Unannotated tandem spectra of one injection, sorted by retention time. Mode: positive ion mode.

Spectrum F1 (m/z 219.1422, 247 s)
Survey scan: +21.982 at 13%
55.054,11
58.066,6
60.048,6
72.082,100
74.061,6
86.098,18
98.100,4
98.978,49
120.066,4
128.051,6
131.062,6
146.064,4
147.058,4
158.118,19
158.937,4

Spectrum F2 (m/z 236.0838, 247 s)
42.034,50
45.001,21
55.056,50
57.051,25
65.038,25
72.086,50
82.017,25
86.096,100
87.035,25
95.935,25
98.975,50
108.067,25
112.928,25
122.979,25
124.066,75
129.054,25
131.070,25
136.084,25
142.078,25
154.079,50
159.010,25
163.203,21
165.052,21
166.845,21
168.860,21
170.015,21
172.093,21
173.074,21
175.813,21
176.132,21
176.997,21
177.141,21
179.803,21
179.922,21
193.852,25
213.102,25

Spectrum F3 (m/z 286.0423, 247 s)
56.967,11
67.982,28
81.072,6
86.099,6
91.064,6
111.017,6
112.930,6
124.059,11
132.995,6
135.035,6
136.013,6
140.923,11
141.030,6
144.999,11
147.012,23
148.947,6
152.061,60
153.060,54
154.062,28
154.934,33
155.116,6
156.018,6
156.952,11
157.080,6
158.033,6
160.046,11
170.060,11
172.016,17
172.952,28
176.046,23
184.946,23
186.037,11
190.023,11
198.961,11
204.038,100
268.031,17

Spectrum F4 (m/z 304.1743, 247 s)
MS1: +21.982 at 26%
55.893,50
56.965,100
69.070,50
71.923,50
84.060,50
85.030,100
95.084,50
111.117,50
112.940,50
124.048,50
125.159,100
126.111,50
130.941,50
138.966,100
144.112,50
147.024,50
152.064,50
154.074,50
154.949,50
156.039,50
158.118,50
170.049,100
172.012,50
173.081,50
176.045,50
178.025,50
179.135,50
184.927,50
188.059,50
198.922,50
199.050,50
200.144,50
204.044,100
208.024,50
218.000,50
228.225,50

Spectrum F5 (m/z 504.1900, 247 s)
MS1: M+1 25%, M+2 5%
132.106,3
133.077,3
175.113,3
179.797,3
229.179,3
236.075,3
242.109,3
268.126,3
300.063,3
305.804,3
315.072,3
328.030,3
346.987,3
351.262,3
357.120,3
362.029,6
368.281,3
370.101,3
373.083,6
375.133,3
375.313,3
391.109,6
403.131,3
413.131,3
429.859,3
438.424,3
441.094,3
444.021,6
449.764,3
461.387,3
463.121,3
474.774,3
481.859,3
487.434,3
496.367,3
504.191,100

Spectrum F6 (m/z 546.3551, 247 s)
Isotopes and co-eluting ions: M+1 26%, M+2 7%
84.083,9
86.098,25
129.108,75
242.197,24
260.207,47
287.152,9
373.287,10
415.253,3
433.263,3
528.349,3
546.358,100

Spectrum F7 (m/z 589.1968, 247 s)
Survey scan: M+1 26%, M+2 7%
86.099,7
129.105,27
174.046,11
242.199,11
260.205,20
306.094,100
373.292,9
528.340,5
546.354,72

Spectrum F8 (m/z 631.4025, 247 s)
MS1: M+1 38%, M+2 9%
61.894,4
156.945,4
174.040,4
176.872,4
195.977,4
207.785,4
225.802,4
237.727,4
241.969,4
248.762,4
253.168,4
273.034,4
291.769,4
298.362,4
306.094,12
335.069,4
342.688,4
353.234,4
362.783,4
382.216,4
393.185,4
420.790,4
428.022,4
429.897,4
430.273,4
438.200,4
440.516,4
442.033,4
445.980,4
475.231,4
486.659,4
495.788,4
500.361,4
515.552,4
535.005,8
631.395,100

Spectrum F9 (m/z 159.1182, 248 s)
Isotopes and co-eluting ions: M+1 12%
42.035,22
55.056,29
57.062,4
58.067,4
59.051,6
71.956,4
72.083,100
91.056,4
98.979,48
113.111,7
115.059,20
117.061,29
130.069,32
132.087,28
140.060,4
142.071,8

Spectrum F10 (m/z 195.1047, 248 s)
41.036,25
45.034,25
55.055,50
59.046,25
63.002,25
68.964,25
71.952,50
72.084,100
82.017,75
86.098,25
94.999,25
97.087,25
98.979,50
107.064,25
112.991,25
113.115,25
115.052,25
117.065,50
123.010,21
124.062,21
125.007,21
126.047,25
127.131,21
130.069,25
133.087,21
134.824,21
139.127,25
141.822,25
142.068,25
148.899,25
152.807,25
159.128,50
168.120,25
172.152,25
176.121,25
178.154,25

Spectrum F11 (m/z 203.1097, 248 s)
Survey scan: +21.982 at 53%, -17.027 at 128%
44.049,99
70.063,13
83.003,25
84.052,13
84.995,13
86.066,13
86.916,13
88.075,13
91.060,25
92.062,25
94.869,13
98.978,13
101.010,51
101.974,25
111.006,25
114.057,13
115.151,13
119.070,100
120.078,38
124.897,13
126.074,13
130.071,13
132.045,38
132.987,11
134.140,11
135.856,11
137.140,11
137.966,11
139.001,11
139.905,11
140.103,13
143.016,13
156.006,13
157.050,63
175.996,13
200.226,13

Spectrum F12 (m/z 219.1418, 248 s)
42.035,5
55.056,8
60.045,33
69.075,5
72.083,100
74.067,5
86.100,29
98.979,50
120.071,8
131.060,8
145.082,5
146.081,13

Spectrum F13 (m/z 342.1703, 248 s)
56.965,13
59.063,25
72.962,6
98.976,10
124.047,6
140.043,8
152.061,21
153.027,19
170.053,100
188.065,13
214.961,8
240.997,13
255.156,6
256.975,19
283.143,8
284.128,18
301.157,71
319.164,10

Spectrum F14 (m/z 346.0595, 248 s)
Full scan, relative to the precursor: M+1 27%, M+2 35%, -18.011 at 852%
59.056,25
67.058,50
83.976,25
84.962,25
98.990,100
108.017,25
111.006,25
130.081,25
139.019,25
140.032,25
146.047,25
146.930,25
152.066,25
153.027,50
154.072,25
156.975,50
169.078,50
170.057,75
174.061,50
181.055,50
184.946,25
188.065,50
192.029,25
194.981,25
198.993,25
204.036,25
214.965,50
215.105,75
222.040,25
230.084,25
244.024,25
245.070,25
284.130,50
286.179,50
301.162,100
305.143,50

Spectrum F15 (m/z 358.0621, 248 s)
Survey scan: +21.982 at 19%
98.979,16
103.044,13
133.087,6
152.977,6
214.961,9
227.107,6
228.017,9
254.019,6
256.973,100
270.051,6
274.983,9
286.038,13
301.155,6

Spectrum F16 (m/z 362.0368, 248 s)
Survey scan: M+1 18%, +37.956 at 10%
86.099,31
87.113,16
98.978,31
112.925,31
127.016,16
128.077,16
132.108,16
142.085,16
147.015,16
153.026,16
154.030,16
154.928,16
170.055,16
172.007,16
172.944,31
173.068,16
190.061,16
191.134,16
194.850,16
195.179,16
196.107,16
204.032,31
213.094,16
214.965,89
215.961,16
216.941,16
227.046,16
231.085,16
256.980,31
260.967,31
269.963,46
270.975,100
302.156,46
303.141,31
321.161,31
362.042,62

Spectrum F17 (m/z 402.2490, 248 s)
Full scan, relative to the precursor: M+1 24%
45.035,20
62.045,10
86.103,10
89.058,20
103.041,100
118.100,10
128.959,10
131.049,10
133.095,20
138.053,10
140.083,20
161.068,10
177.124,31
214.946,10
222.007,10
235.052,10
236.930,10
240.997,10
244.987,10
247.905,10
248.169,10
254.750,10
270.053,10
270.959,10
272.073,10
273.082,10
281.092,10
284.090,10
286.036,10
286.186,10
298.920,10
299.791,10
301.160,20
303.104,10
337.115,20
342.085,20

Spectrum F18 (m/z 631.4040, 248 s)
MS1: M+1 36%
42.023,8
49.023,4
97.033,4
103.037,4
107.137,4
181.914,4
183.813,4
210.052,4
244.026,4
272.048,4
322.979,4
324.187,4
334.128,4
337.851,4
373.102,4
377.852,4
382.224,4
399.241,4
415.425,4
424.421,4
438.450,4
450.679,4
466.096,4
481.282,4
484.995,4
489.717,4
500.012,4
507.225,4
511.141,4
519.894,4
536.206,4
547.778,4
549.068,4
549.740,4
571.333,4
631.402,100

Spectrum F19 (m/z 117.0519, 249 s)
43.031,20
44.981,9
45.992,9
46.997,20
49.002,10
52.896,9
54.037,30
54.988,10
56.038,9
59.050,9
60.085,10
61.994,9
62.973,9
64.936,9
65.965,9
68.028,9
70.002,10
72.047,9
73.998,20
76.028,10
79.102,9
81.940,9
82.916,9
84.880,9
85.002,10
86.018,9
87.010,9
89.021,50
90.050,20
91.060,9
91.955,9
92.999,10
95.085,9
98.981,10
102.029,100
114.844,10

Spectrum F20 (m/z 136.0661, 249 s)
44.051,5
47.077,5
67.031,5
91.056,5
92.027,25
94.044,5
109.052,8
119.036,100
136.067,30

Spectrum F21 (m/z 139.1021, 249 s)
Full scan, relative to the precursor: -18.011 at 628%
52.020,8
54.034,23
56.965,79
79.943,5
81.045,100
93.050,5
122.076,5

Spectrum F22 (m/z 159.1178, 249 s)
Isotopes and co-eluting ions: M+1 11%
42.035,22
55.055,44
72.082,100
98.978,23
113.112,9
115.059,20
117.061,29
130.069,21
132.087,23
142.073,10

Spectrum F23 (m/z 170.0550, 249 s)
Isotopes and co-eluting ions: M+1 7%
42.035,13
44.054,13
55.058,39
56.049,13
56.967,100
57.071,13
59.047,26
62.000,13
65.037,13
68.050,26
69.077,13
70.067,39
72.083,51
78.035,13
81.006,13
83.064,39
84.866,13
92.051,26
93.061,13
96.072,13
98.982,13
100.976,13
105.067,13
108.016,13
109.045,13
110.066,13
111.099,13
113.112,13
114.048,13
115.059,39
116.055,13
117.068,13
121.010,13
124.091,39
127.945,26
132.089,26

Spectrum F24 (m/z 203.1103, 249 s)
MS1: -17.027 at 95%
44.052,100
49.003,17
50.022,20
53.964,20
61.930,20
63.896,20
67.016,20
70.073,20
72.082,20
77.037,20
83.003,40
84.913,40
86.102,20
87.946,20
100.970,20
101.971,40
103.962,20
108.898,20
111.004,40
116.015,20
119.073,60
120.081,100
120.945,20
130.063,40
130.965,20
132.045,40
141.822,20
143.033,20
149.981,20
156.043,60
157.043,100
158.061,20
176.986,20
185.078,20
186.072,40
195.014,20

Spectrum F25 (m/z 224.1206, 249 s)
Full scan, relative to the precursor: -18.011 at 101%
55.020,20
56.050,40
59.061,20
60.045,100
72.083,20
83.050,40
84.047,60
85.029,40
89.047,20
90.049,20
91.036,20
92.059,20
96.032,20
98.061,40
98.979,60
100.984,40
110.061,60
111.050,40
114.057,20
116.895,20
119.056,20
120.083,100
121.084,20
122.051,20
131.065,20
136.069,40
137.079,20
140.070,20
142.038,20
143.977,20
146.088,40
150.033,20
152.076,20
164.100,20
182.113,40
207.160,60

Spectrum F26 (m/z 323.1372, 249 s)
77.917,10
92.090,10
98.978,48
100.022,10
119.861,10
121.037,10
121.994,10
168.992,10
170.046,10
192.031,10
194.997,10
201.042,10
204.016,10
204.237,10
205.043,10
206.226,19
210.034,10
221.170,19
222.904,10
227.006,8
228.871,8
231.132,8
231.968,10
235.999,10
238.219,10
240.995,100
249.068,10
251.770,10
258.894,10
258.998,29
264.850,10
271.973,10
282.905,10
291.078,10
306.202,10
319.360,10

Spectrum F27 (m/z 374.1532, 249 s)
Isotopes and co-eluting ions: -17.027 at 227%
54.985,7
56.966,7
83.868,7
95.953,7
98.981,7
107.137,7
108.010,7
143.041,7
150.810,7
152.014,7
155.073,7
156.023,14
167.104,7
170.998,7
180.108,7
182.960,7
184.007,14
190.930,7
195.030,7
197.011,7
200.003,7
200.986,7
208.099,7
213.040,7
216.836,7
220.155,7
226.119,14
240.995,7
243.059,100
246.032,7
248.217,7
253.057,7
261.062,21
264.214,7
270.053,7
271.049,7

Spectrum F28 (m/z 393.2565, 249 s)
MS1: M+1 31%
66.922,11
87.029,11
120.089,11
147.020,11
149.033,11
151.048,11
157.075,11
165.072,21
172.021,11
176.046,11
183.097,11
184.032,11
184.175,11
191.194,11
193.029,11
204.040,93
211.992,11
221.986,11
234.757,11
241.028,11
243.061,11
253.242,11
260.955,11
271.084,11
272.231,21
274.212,11
275.020,11
276.070,11
286.055,11
291.994,11
306.805,11
315.272,100
317.148,11
322.694,11
322.936,11
335.149,32

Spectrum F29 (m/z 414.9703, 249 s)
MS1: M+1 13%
60.049,31
70.069,47
81.961,16
86.100,47
98.976,16
119.087,31
143.827,16
147.935,16
152.059,16
157.103,47
159.017,16
171.986,16
183.146,16
185.099,100
199.185,16
204.030,16
210.048,16
211.160,16
215.041,16
231.188,16
243.057,31
244.006,16
244.982,16
249.046,16
250.081,16
252.179,16
256.977,91
267.027,16
275.181,16
284.109,31
289.055,31
298.184,31
315.279,47
355.118,31
357.128,47
374.159,31

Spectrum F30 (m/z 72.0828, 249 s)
41.029,43
41.912,43
42.036,43
42.252,50
42.749,50
43.948,43
47.071,43
52.017,43
54.929,43
55.054,43
55.346,43
55.771,43
56.051,43
56.450,43
56.861,43
57.058,100
57.261,43
57.930,43
58.091,43
58.412,43
59.003,43
59.155,43
59.532,43
59.934,43
60.287,43
60.712,43
60.983,43
61.906,43
62.738,43
63.604,43
64.035,43
64.438,50
65.898,43
68.087,43
69.079,43
72.083,50

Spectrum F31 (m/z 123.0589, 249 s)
40.018,6
41.027,18
42.033,100
45.058,5
46.044,5
48.963,5
49.998,5
50.912,5
51.024,5
52.031,5
53.044,6
58.952,5
61.918,5
64.986,5
67.050,6
68.057,5
71.969,5
77.015,6
78.034,43
78.942,5
79.059,5
80.051,90
82.066,6
85.976,5
87.022,5
89.876,5
90.969,5
91.912,5
93.937,5
95.887,5
96.047,12
97.034,5
101.940,5
105.047,6
106.043,6
123.061,35

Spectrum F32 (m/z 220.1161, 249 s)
40.994,6
55.053,6
56.967,6
59.050,6
60.046,18
67.987,6
71.052,6
72.086,6
73.089,6
79.054,6
85.050,6
86.100,56
87.101,30
89.036,100
98.024,6
98.976,18
103.084,6
114.946,6
118.063,6
130.066,18
131.067,6
132.081,6
133.081,18
136.121,6
138.055,6
139.008,6
145.081,12
146.073,12
157.082,45
159.098,6
162.067,6
170.055,12
174.112,12
177.150,12
185.076,39
203.092,12

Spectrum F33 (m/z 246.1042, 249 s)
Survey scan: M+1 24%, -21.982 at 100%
40.996,21
57.037,21
60.082,10
67.979,10
72.962,10
85.030,100
89.036,21
95.945,10
98.982,10
103.013,21
113.008,21
118.866,10
120.084,10
142.138,10
143.024,10
147.997,10
149.866,10
152.042,10
158.088,10
162.139,9
162.950,9
163.841,9
165.864,9
169.857,9
170.009,9
170.212,9
173.870,9
179.026,9
179.811,9
185.074,10
187.012,10
191.035,10
199.003,10
205.017,10
220.064,21
239.731,10

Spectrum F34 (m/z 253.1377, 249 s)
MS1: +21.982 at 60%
44.052,50
45.035,25
48.954,25
56.965,100
57.071,25
67.979,50
70.068,25
72.081,25
72.964,25
80.016,25
81.071,50
85.029,25
89.874,25
96.084,25
98.074,25
99.057,25
108.013,75
110.004,50
120.084,25
122.030,25
123.008,25
124.050,25
125.051,50
130.010,25
133.063,25
136.084,50
140.047,25
141.045,75
145.028,25
153.020,25
154.072,25
157.086,25
157.798,25
161.086,25
170.055,50
171.059,50

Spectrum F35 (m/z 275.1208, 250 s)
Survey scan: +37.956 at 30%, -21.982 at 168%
54.989,25
62.046,25
69.893,25
73.999,25
76.983,25
82.982,25
84.096,25
85.080,25
86.100,25
87.106,25
98.978,100
102.977,50
104.985,25
108.060,25
111.878,25
132.951,25
137.128,25
139.912,25
155.031,25
157.022,50
159.093,25
161.206,25
169.090,50
170.066,25
174.048,25
177.785,25
178.044,21
179.095,21
179.784,21
180.058,21
183.032,25
212.125,25
215.095,50
217.111,75
230.086,25
256.968,25

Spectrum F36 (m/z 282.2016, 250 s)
42.034,8
43.020,8
45.032,8
59.059,8
68.912,8
70.068,16
71.086,8
83.952,8
85.011,8
86.099,8
88.077,8
98.976,100
101.920,8
110.076,16
110.969,8
114.096,8
118.072,8
120.080,8
123.058,8
130.845,8
132.108,16
136.066,8
151.080,8
162.907,8
165.121,8
165.844,8
176.011,8
176.130,74
177.004,16
178.045,8
179.059,8
183.217,8
190.090,8
192.245,8
195.120,16
241.004,16

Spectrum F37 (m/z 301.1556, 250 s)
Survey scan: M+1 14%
49.991,5
56.967,22
60.048,5
70.066,11
72.959,5
85.978,5
86.098,16
94.948,5
98.979,16
108.983,5
110.979,5
124.052,11
125.025,5
130.933,5
136.062,5
140.042,27
142.068,5
148.039,5
152.040,11
153.024,27
155.950,5
158.051,5
164.145,5
166.025,5
170.053,100
171.059,5
183.940,5
187.099,5
188.067,16
196.919,5
202.835,5
205.126,5
209.928,5
214.080,5
214.959,5
240.997,11

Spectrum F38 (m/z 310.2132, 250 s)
56.057,25
56.965,25
57.072,50
84.960,25
86.098,50
97.069,25
98.979,75
101.072,25
114.062,25
120.086,25
124.016,25
125.101,25
127.081,25
140.042,50
142.055,25
152.040,25
153.022,50
155.079,25
168.074,25
170.051,100
172.021,25
177.094,25
178.939,25
180.076,50
180.841,25
182.034,25
184.003,50
188.069,25
198.084,50
204.044,50
207.014,25
210.026,25
212.043,25
236.141,50
292.208,50
310.216,100

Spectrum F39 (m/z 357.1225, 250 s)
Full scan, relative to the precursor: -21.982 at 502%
40.951,14
56.960,14
72.081,14
86.102,14
92.935,14
94.027,14
98.056,14
98.981,14
132.084,14
136.990,14
138.888,14
140.926,14
153.015,14
179.816,14
180.035,14
186.980,14
208.024,14
210.011,14
214.965,28
221.011,14
224.000,14
226.016,14
226.993,14
228.049,14
238.015,28
240.247,14
240.984,14
241.124,14
244.037,14
255.996,14
256.964,28
257.983,14
258.998,14
266.066,28
268.807,14
357.117,100

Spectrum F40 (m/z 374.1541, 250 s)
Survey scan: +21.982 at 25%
47.055,5
49.919,5
50.066,5
67.061,5
67.985,5
68.940,5
86.102,16
109.863,5
127.889,5
132.111,5
133.162,5
140.002,5
156.018,11
163.058,5
170.055,5
175.041,5
177.864,5
188.071,5
195.036,5
197.053,5
197.870,5
199.062,11
200.990,5
208.789,5
214.952,5
225.041,5
226.126,16
229.039,5
235.080,5
243.057,100
244.026,5
255.019,5
261.067,11
269.970,5
354.109,11
357.128,11

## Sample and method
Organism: Homo sapiens
Instrument: ABI Sciex 6600 TripleTOF
Strain: MCF-7
Genotype: YEATS6 knockdown
Material: breast cancer cells
Sample: chromatography: Reversed phase; ACQUITY UPLC BEH Amide (100 x 2.1mm,1.7um); sample source: MCF-7 cell
Title: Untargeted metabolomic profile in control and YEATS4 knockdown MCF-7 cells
